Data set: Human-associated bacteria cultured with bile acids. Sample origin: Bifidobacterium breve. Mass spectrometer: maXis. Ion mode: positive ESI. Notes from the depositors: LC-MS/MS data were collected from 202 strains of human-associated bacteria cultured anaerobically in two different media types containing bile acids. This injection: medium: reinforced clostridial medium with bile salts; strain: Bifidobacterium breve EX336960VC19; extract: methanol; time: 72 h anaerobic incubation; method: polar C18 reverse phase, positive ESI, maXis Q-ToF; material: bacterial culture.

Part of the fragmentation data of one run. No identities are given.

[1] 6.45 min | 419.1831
419.180 [999]
374.315 [67]
334.200 [67]
321.148 [121]
318.840 [75]
317.258 [78]
289.018 [94]
285.108 [63]
263.197 [63]
221.052 [111]
158.964 [105]
123.040 [48]
119.089 [63]
90.978 [63]
84.063 [92]
80.952 [78]

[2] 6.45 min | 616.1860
614.183 [189]
601.174 [42]
581.120 [40]
559.159 [126]
558.172 [434]
557.476 [50]
557.167 [999]
555.176 [61]
544.148 [63]
540.013 [159]
498.231 [51]
498.150 [84]
475.986 [45]
376.904 [54]
343.159 [42]
336.922 [43]
287.946 [56]
206.966 [45]
204.973 [61]

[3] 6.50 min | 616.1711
616.175 [999]
614.185 [120]
559.165 [51]
558.532 [29]
558.164 [215]
558.020 [29]
557.165 [631]
555.172 [107]
540.010 [94]
498.146 [45]

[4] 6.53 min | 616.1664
616.174 [999]
614.183 [52]
559.173 [44]
558.170 [123]
558.018 [22]
557.167 [465]
555.996 [20]
555.163 [19]
543.148 [23]
539.993 [22]
496.160 [23]
478.018 [19]
329.121 [20]
270.992 [20]
226.947 [25]
216.918 [28]
200.954 [31]
158.962 [21]
128.958 [30]

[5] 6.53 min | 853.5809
853.591 [999]
850.591 [123]
717.190 [123]
588.863 [100]
582.857 [123]
553.194 [97]
476.835 [105]
446.904 [235]
398.883 [100]
378.917 [483]
367.691 [125]
362.972 [97]
362.906 [102]
314.901 [100]
310.931 [174]
264.922 [192]
228.950 [102]
226.949 [174]
200.954 [335]
180.104 [146]
174.954 [97]
89.061 [174]

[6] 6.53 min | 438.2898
391.225 [230]
378.182 [356]
375.187 [379]
346.792 [448]
281.879 [436]
260.085 [540]
255.128 [322]
247.247 [299]
236.123 [666]
232.907 [356]
229.057 [230]
195.135 [425]
195.028 [609]
184.889 [310]
177.053 [402]
174.973 [999]
128.953 [620]
107.014 [471]

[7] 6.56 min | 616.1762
616.177 [999]
614.188 [61]
613.357 [20]
613.038 [19]
567.083 [18]
559.169 [29]
558.166 [263]
558.001 [34]
557.166 [430]
556.186 [19]
555.158 [33]
554.127 [17]
543.137 [22]
448.796 [18]
345.247 [25]
343.890 [17]
318.956 [22]
188.952 [19]
128.957 [46]

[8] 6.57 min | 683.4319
683.432 [999]
656.175 [99]
638.161 [103]
594.178 [201]
521.131 [161]
500.159 [105]
400.845 [93]
363.863 [93]
355.072 [111]
345.238 [115]
344.230 [129]
336.931 [91]
333.046 [89]
318.874 [101]
310.924 [85]
227.119 [93]
226.949 [139]
200.952 [203]
184.884 [139]
158.965 [99]
128.953 [125]
119.090 [95]

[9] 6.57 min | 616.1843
616.179 [999]
614.336 [18]
614.176 [81]
599.148 [17]
559.171 [29]
558.166 [214]
557.165 [361]
555.168 [51]
540.008 [17]
498.142 [34]
437.259 [16]
414.758 [19]
413.977 [37]
333.948 [15]
295.055 [18]
290.003 [15]
278.913 [18]
269.933 [19]
200.865 [19]
174.950 [15]
80.947 [15]

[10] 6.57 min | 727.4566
727.457 [999]
725.444 [108]
723.479 [130]
703.122 [98]
669.509 [108]
607.164 [127]
605.546 [82]
600.178 [84]
553.050 [86]
550.487 [82]
457.810 [163]
388.850 [135]
342.312 [103]
320.870 [146]
294.869 [110]
271.149 [89]
264.922 [175]
254.901 [161]
252.875 [223]
226.953 [216]
200.936 [84]
158.964 [130]

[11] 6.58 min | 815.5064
815.512 [295]
682.986 [101]
676.008 [79]
673.512 [139]
610.975 [105]
575.899 [93]
540.729 [83]
404.909 [135]
388.926 [99]
378.913 [91]
378.257 [91]
352.836 [79]
342.888 [113]
339.775 [83]
336.927 [198]
241.136 [103]
238.976 [81]
226.949 [228]
216.926 [89]
200.951 [147]
185.076 [127]
184.073 [999]

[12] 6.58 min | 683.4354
683.432 [999]
680.203 [78]
626.552 [66]
617.169 [69]
612.180 [96]
605.729 [66]
579.141 [65]
543.150 [69]
521.134 [232]
463.848 [65]
361.185 [66]
346.805 [84]
345.241 [107]
321.864 [61]
309.034 [68]
294.866 [137]
285.088 [71]
252.874 [68]
216.924 [86]
200.951 [213]
144.037 [63]
95.085 [68]
